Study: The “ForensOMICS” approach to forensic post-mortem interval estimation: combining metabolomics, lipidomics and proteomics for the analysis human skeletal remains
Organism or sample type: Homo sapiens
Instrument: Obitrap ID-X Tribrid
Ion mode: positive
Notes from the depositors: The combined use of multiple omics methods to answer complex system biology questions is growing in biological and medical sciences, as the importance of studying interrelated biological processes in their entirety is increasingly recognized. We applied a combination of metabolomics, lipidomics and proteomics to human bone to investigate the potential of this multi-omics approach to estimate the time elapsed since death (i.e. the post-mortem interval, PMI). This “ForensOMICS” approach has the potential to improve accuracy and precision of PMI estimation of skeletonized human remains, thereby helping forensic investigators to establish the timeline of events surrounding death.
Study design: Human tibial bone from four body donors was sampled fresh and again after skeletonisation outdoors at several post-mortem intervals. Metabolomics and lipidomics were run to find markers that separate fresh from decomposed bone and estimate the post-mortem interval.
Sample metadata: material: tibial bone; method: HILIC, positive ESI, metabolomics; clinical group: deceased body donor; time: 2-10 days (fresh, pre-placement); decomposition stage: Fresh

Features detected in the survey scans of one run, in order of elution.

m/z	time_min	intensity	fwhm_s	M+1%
386.239	2.74	1.3e5	8	-
607.427	2.74	1.2e5	9	-
113.070	2.74	9.6e4	5	-
778.545	2.74	8.9e4	8	-
246.242	2.74	8.3e4	3	-
225.086	2.74	7.7e4	4	-
170.969	2.75	1.1e5	3	-
330.165	2.75	8.7e4	3	-
349.248	2.76	1.3e5	3	-
120.080	2.77	4.0e5	4	-
220.096	2.77	3.6e5	4	-
320.159	2.77	8.4e4	5	-
331.160	2.77	8.2e4	4	-
355.258	2.77	8.1e4	7	-
231.133	2.77	7.9e4	8	-
209.091	2.78	2.1e5	4	-
157.060	2.78	1.0e5	3	-
272.100	2.78	9.7e4	3	-
196.107	2.78	9.7e4	5	-
233.091	2.78	8.8e4	3	-
383.192	2.78	8.2e4	7	-
199.107	2.79	4.3e5	6	-
173.091	2.79	4.3e5	4	-
216.231	2.79	1.0e5	5	-
449.957	2.79	9.4e4	5	-
270.107	2.79	7.8e4	5	-
341.279	2.80	1.5e5	5	-
254.113	2.80	1.4e5	5	-
200.102	2.80	7.4e4	4	-
327.201	2.81	4.1e5	4	-
197.091	2.81	3.2e5	4	-
357.176	2.81	2.8e5	3	-
505.889	2.81	2.5e5	3	-
171.112	2.81	2.4e5	5	-
427.388	2.81	2.2e5	4	25
169.096	2.81	1.8e5	7	-
413.239	2.81	1.6e5	5	-
216.133	2.81	1.4e5	9	-
442.229	2.81	1.4e5	6	-
255.133	2.81	1.4e5	13	-
636.443	2.81	1.4e5	4	-
379.158	2.81	1.3e5	5	-
167.106	2.81	1.2e5	6	-
416.213	2.81	1.1e5	4	-
468.281	2.81	1.1e5	4	-
427.254	2.81	1.1e5	3	-
242.113	2.81	1.0e5	12	-
285.227	2.81	1.0e5	3	-
351.165	2.81	9.8e4	7	-
302.170	2.81	9.6e4	5	-
350.181	2.81	9.3e4	3	-
398.203	2.81	9.3e4	7	-
844.082	2.81	8.3e4	18	-
290.206	2.81	8.2e4	5	-
485.307	2.81	7.7e4	3	-
612.502	2.81	7.5e4	11	-
315.201	2.81	7.3e4	2	-
242.149	2.82	2.9e5	5	-
116.070	2.82	2.7e5	7	-
278.174	2.82	1.8e5	6	-
710.947	2.82	1.7e5	5	-
310.175	2.82	1.3e5	4	-
240.133	2.82	1.3e5	8	-
487.973	2.83	1.8e5	5	52
458.623	2.83	1.6e5	3	42
135.055	2.83	1.2e5	3	-
226.011	2.83	8.8e4	3	-
397.208	2.83	8.0e4	5	-
486.291	2.83	8.0e4	3	-
473.298	2.83	1.4e5	6	52
300.191	2.83	7.4e4	9	-
244.190	2.84	3.8e5	7	19
210.123	2.84	2.7e5	7	-
277.115	2.84	9.5e4	6	-
215.138	2.84	9.2e4	7	-
341.243	2.84	9.0e4	3	-
494.810	2.85	4.1e5	2	-
507.243	2.85	2.6e5	3	-
173.461	2.85	2.2e5	6	-
471.794	2.85	2.1e5	2	-
449.623	2.85	1.7e5	2	-
254.149	2.85	9.0e4	13	-
138.054	2.85	8.2e4	9	-
184.071	2.85	7.7e4	3	-
250.115	2.87	2.4e5	5	-
466.292	2.87	1.3e5	5	-
447.222	2.87	1.2e5	4	-
280.126	2.87	9.8e4	4	-
502.649	2.87	9.6e4	6	-
323.168	2.88	3.6e5	5	14
204.122	2.88	2.5e5	4	-
216.087	2.88	2.2e5	4	-
198.123	2.88	2.0e5	7	-
219.174	2.88	1.9e5	5	-
301.186	2.88	1.5e5	6	-
288.216	2.88	1.3e5	4	-
224.100	2.88	1.2e5	6	-
471.291	2.88	1.1e5	5	-
162.066	2.88	1.0e5	3	-
454.265	2.88	1.0e5	6	-
224.139	2.88	1.0e5	5	-
205.096	2.88	9.4e4	6	-
408.222	2.88	7.4e4	8	-
174.112	2.89	2.7e5	5	-
199.071	2.89	2.2e5	4	-
114.054	2.89	1.9e5	4	-
225.134	2.89	1.3e5	4	-
248.102	2.89	1.2e5	4	-
372.223	2.89	1.1e5	7	-
173.128	2.89	1.1e5	4	-
312.154	2.89	1.1e5	7	-
338.168	2.89	8.6e4	5	-
369.176	2.89	8.1e4	10	-
247.116	2.89	7.9e4	2	-
141.138	2.89	7.7e4	8	-
276.154	2.90	1.4e5	4	-
202.118	2.90	8.8e4	7	-
184.107	2.91	3.6e5	8	-
886.550	2.91	3.2e5	5	-
110.060	2.91	2.6e5	4	-
129.138	2.91	2.4e5	3	-
349.183	2.91	2.4e5	5	-
399.357	2.91	2.3e5	4	-
114.091	2.91	2.2e5	6	-
172.096	2.91	2.1e5	5	-
142.086	2.91	1.8e5	5	-
139.122	2.91	1.4e5	6	-
401.261	2.91	1.3e5	6	-
142.049	2.91	1.3e5	4	-
393.210	2.91	1.2e5	8	-
269.052	2.91	1.2e5	3	-
524.335	2.91	1.1e5	5	-
214.081	2.91	1.1e5	2	-
303.202	2.91	1.1e5	14	-
311.103	2.91	9.6e4	5	-
289.120	2.91	8.8e4	4	-
385.255	2.91	8.5e4	5	-
749.035	2.91	8.3e4	4	-
171.076	2.91	8.0e4	4	-
653.412	2.91	7.5e4	11	-
656.530	2.91	7.4e4	4	-
700.555	2.91	7.4e4	13	-
771.049	2.91	7.2e4	8	-
327.227	2.92	2.4e5	5	28
335.132	2.92	1.3e5	10	-
159.112	2.92	1.1e5	4	-
236.063	2.92	1.1e5	3	-
469.359	2.92	1.0e5	6	-
311.170	2.92	9.8e4	6	-
508.455	2.92	8.9e4	5	-
568.476	2.92	8.0e4	12	-
325.149	2.92	7.8e4	5	-
187.107	2.93	8.0e4	8	-
350.168	2.94	4.4e5	3	-
907.560	2.94	3.7e5	6	79
220.117	2.94	3.6e5	4	-
328.186	2.94	2.8e5	4	-
131.162	2.94	2.3e5	6	-
242.174	2.94	2.2e5	6	-
386.239	2.94	1.4e5	9	-
887.052	2.94	1.3e5	5	-
694.463	2.94	1.2e5	4	-
293.158	2.94	1.1e5	2	-
185.128	2.94	1.0e5	2	-
292.126	2.94	9.7e4	9	-
120.055	2.94	9.4e4	3	-
126.091	2.94	9.0e4	3	-
403.195	2.94	8.6e4	3	-
843.580	2.94	7.7e4	15	-
902.124	2.94	7.2e4	10	-
254.113	2.95	2.1e5	6	-
308.121	2.95	1.6e5	4	-
191.092	2.95	1.6e5	4	-
294.142	2.95	1.2e5	5	-
143.117	2.95	1.1e5	4	-
115.086	2.95	8.5e4	6	-
154.086	2.95	7.5e4	6	-
343.160	2.96	3.2e5	4	-
365.143	2.96	3.2e5	4	-
286.139	2.96	2.4e5	4	-
183.076	2.96	2.3e5	4	-
324.152	2.96	2.2e5	4	-
951.586	2.96	1.5e5	7	56
384.235	2.96	1.3e5	4	-
302.170	2.96	1.2e5	4	-
160.096	2.96	1.2e5	6	-
583.038	2.96	7.7e4	5	-
308.157	2.97	3.1e5	6	-
118.086	2.97	2.7e5	5	-
929.574	2.97	1.7e5	5	107
362.253	2.97	1.5e5	4	-
239.100	2.97	1.3e5	9	-
348.152	2.97	9.3e4	8	-
161.092	2.97	9.3e4	4	-
510.317	2.97	8.6e4	5	-
640.402	2.98	4.0e5	7	20
286.175	2.98	3.1e5	7	-
421.169	2.98	1.3e5	5	-
342.142	2.98	7.9e4	3	-
267.131	2.99	3.5e5	4	-
